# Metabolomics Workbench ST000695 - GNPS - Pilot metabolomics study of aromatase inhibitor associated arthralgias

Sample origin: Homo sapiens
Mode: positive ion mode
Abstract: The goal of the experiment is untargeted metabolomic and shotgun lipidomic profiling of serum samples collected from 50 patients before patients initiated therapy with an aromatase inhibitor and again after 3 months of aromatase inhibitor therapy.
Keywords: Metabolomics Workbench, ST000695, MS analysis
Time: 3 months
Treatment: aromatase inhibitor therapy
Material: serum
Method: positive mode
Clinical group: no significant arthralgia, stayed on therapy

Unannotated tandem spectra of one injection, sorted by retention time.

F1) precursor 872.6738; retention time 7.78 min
strong (>30%): 814.6316 872.6666
medium (5-30%): 184.0734

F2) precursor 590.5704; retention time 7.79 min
strong (>30%): 590.5703
medium (5-30%): 133.0877 195.1236 377.3184
weak (<5%): 89.0584 151.0960 391.3444

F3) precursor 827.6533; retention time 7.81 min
strong (>30%): 184.0725 809.6718
medium (5-30%): 265.2685 617.6092 629.6052 646.6157 647.6180 768.4854 768.5217 769.5795

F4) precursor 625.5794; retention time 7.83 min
strong (>30%): 625.5815
medium (5-30%): 59.0628 327.2923 337.2726 562.5540 590.5192 608.4939 608.5409
weak (<5%): 337.2803 340.3067

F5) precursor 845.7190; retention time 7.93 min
strong (>30%): 787.6656
medium (5-30%): 184.0736 845.7200

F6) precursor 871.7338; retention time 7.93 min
strong (>30%): 813.6829
medium (5-30%): 184.0733 871.7296

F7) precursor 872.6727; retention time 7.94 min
strong (>30%): 814.6834
medium (5-30%): 184.0734 813.6834
weak (<5%): 814.6075

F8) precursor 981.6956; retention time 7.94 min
strong (>30%): 787.6668
medium (5-30%): 184.0726 981.6944

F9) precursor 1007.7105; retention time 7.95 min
strong (>30%): 813.6805
medium (5-30%): 184.0730 1007.7084

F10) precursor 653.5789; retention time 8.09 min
strong (>30%): 653.5708
medium (5-30%): 59.0627 339.2922 355.2776 356.2879 379.2841 380.2882 576.5047 603.5360 635.6190

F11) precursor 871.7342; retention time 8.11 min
strong (>30%): 813.6816
medium (5-30%): 184.0733 871.7356

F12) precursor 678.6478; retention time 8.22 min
strong (>30%): 379.2782 381.2984 678.6507
medium (5-30%): 59.0638 601.5109 601.5283 661.5402
weak (<5%): 601.5591

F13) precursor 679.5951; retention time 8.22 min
strong (>30%): 679.5884
medium (5-30%): 59.0628 381.3000 602.5178
weak (<5%): 263.2321 380.2832 380.2953 382.3020 382.3204 383.3172

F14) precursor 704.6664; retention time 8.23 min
strong (>30%): 704.6586
medium (5-30%): 59.0623 184.0723
weak (<5%): 59.0747 185.0689 185.0770 264.2710 603.5268 687.4938

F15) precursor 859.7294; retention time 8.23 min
strong (>30%): 801.6785
medium (5-30%): 184.0729 859.7350

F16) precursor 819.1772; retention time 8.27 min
strong (>30%): 184.0726 764.5922 765.5906 777.5941 801.6826 802.6780 813.6818 814.6865
medium (5-30%): 760.5773 819.1783

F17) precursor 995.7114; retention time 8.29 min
strong (>30%): 801.6849
medium (5-30%): 184.0729 995.7164

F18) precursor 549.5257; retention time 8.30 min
strong (>30%): 149.0595 420.3554 476.4178
medium (5-30%): 107.0497 150.0632 167.0704 168.0738 419.3518 475.4148 532.4797

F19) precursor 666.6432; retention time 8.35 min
strong (>30%): 666.6457
medium (5-30%): 59.0628 369.3380 631.5655 648.6232
weak (<5%): 311.2921 337.2740 590.5800 630.6144 649.5741

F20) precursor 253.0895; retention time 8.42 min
strong (>30%): 59.0631 116.9680 195.0360
medium (5-30%): 253.0879
weak (<5%): 134.9787

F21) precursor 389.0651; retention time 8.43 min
strong (>30%): 195.0359
medium (5-30%): 116.9678 371.0540 389.0642

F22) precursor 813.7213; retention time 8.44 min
strong (>30%): 184.0736 633.6348 795.6867
medium (5-30%): 264.2674 265.2725 615.6259 632.6304 651.6481

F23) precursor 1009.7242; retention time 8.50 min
strong (>30%): 815.6992
medium (5-30%): 184.0730 1009.7264

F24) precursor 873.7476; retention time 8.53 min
strong (>30%): 815.6973
medium (5-30%): 184.0732 873.7466

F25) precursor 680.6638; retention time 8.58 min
strong (>30%): 680.6653
medium (5-30%): 59.0632 663.4521
weak (<5%): 379.2866 381.2982 383.3182 495.2661 551.3280 604.6050 607.3899

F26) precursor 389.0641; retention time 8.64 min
strong (>30%): 195.0362
medium (5-30%): 116.9682 371.0533 389.0651

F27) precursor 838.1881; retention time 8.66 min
strong (>30%): 654.6141 778.6069
medium (5-30%): 655.6144 779.6076 838.1787

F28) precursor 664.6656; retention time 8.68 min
strong (>30%): 664.6738
medium (5-30%): 59.0633 496.2812 628.6100 629.5436 629.5651 646.6218 646.6523 647.5441
weak (<5%): 588.6035

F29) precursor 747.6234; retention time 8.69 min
strong (>30%): 630.6226 747.6185
medium (5-30%): 59.0626 262.2546 648.6298 648.6528
weak (<5%): 184.0714 600.6002 612.6008

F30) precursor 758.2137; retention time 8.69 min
strong (>30%): 758.2244
medium (5-30%): 184.0729 281.0505 341.0215 355.0690 415.0334 429.0880 503.1077
weak (<5%): 221.0810 503.1362
